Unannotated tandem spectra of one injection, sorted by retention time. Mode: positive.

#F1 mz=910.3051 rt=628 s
# above 25% of base peak
910.2987
# 5-25%
342.0154 603.5210 605.8433 606.8372 606.8551 607.8453 609.8625 627.5264 628.5391

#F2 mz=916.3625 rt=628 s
# above 25% of base peak
611.8751 612.8829 613.8925
# 5-25%
604.5379 610.8660 616.5372 633.6356 897.8820
# below 5%
632.6199 634.6330

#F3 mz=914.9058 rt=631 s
# above 25% of base peak
589.5170 603.5329 615.5323 897.7875
# 5-25%
563.5010 591.5310 601.5176 617.5472 629.5490
# below 5%
879.7731

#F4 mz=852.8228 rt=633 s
# above 25% of base peak
552.5048 553.5079 577.5175 578.5205 579.5237
# 5-25%
550.4885 551.4990 607.5515

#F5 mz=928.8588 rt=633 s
# above 25% of base peak
603.5317 604.5366 605.5402 628.5372 629.5405 911.7949
# 5-25%
289.2510 339.2897 340.2916 627.5316

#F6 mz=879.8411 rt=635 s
# above 25% of base peak
578.5209 579.5246 580.5267 605.5397 606.5425
# 5-25%
577.5156 604.5360 862.7826
# below 5%
603.5361

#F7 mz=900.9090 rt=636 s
# above 25% of base peak
577.5168 601.5168 603.5320 627.5320
# 5-25%
289.2527 313.2722 339.2888 575.5037 629.5486 883.7722

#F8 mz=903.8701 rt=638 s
# above 25% of base peak
578.5188 603.5302 604.5336 886.7889
# 5-25%
577.5163 605.5526 606.5383 629.5479 630.5507 632.5677

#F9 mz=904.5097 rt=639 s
# above 25% of base peak
603.5313 604.5345 605.5374
# 5-25%
577.5155 578.5197 579.5235 630.5509 631.5552 887.7946
# below 5%
606.5507

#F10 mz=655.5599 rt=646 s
# above 25% of base peak
655.5652
# 5-25%
369.3539 370.3556
# below 5%
163.1454 177.1690 219.2089 299.2838 367.3412 384.3779 599.5470

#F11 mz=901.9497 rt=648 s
# above 25% of base peak
603.5322
# 5-25%
577.5179 578.5198 601.5172 602.5183 604.5346 629.5436 884.7675
# below 5%
630.5573 884.7981

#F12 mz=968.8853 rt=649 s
# above 25% of base peak
603.5309 617.5459 631.5616 641.5472 655.5636 669.5793 951.8339
# 5-25%
591.5315 681.5753 933.8167

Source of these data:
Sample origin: Homo sapiens
Study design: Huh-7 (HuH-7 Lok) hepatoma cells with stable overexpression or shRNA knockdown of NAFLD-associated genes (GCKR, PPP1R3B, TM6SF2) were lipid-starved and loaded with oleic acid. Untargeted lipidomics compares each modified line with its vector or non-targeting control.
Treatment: oleic acid 200 uM
Genotype: PPP1R3B knockdown (shRNA 2640)
Medium: delipidated serum DMEM
Material: cultured hepatoma cells
Time: 24 h
Method: positive mode QTOF lipidomics
Strain: HuH-7 Lok
Dataset: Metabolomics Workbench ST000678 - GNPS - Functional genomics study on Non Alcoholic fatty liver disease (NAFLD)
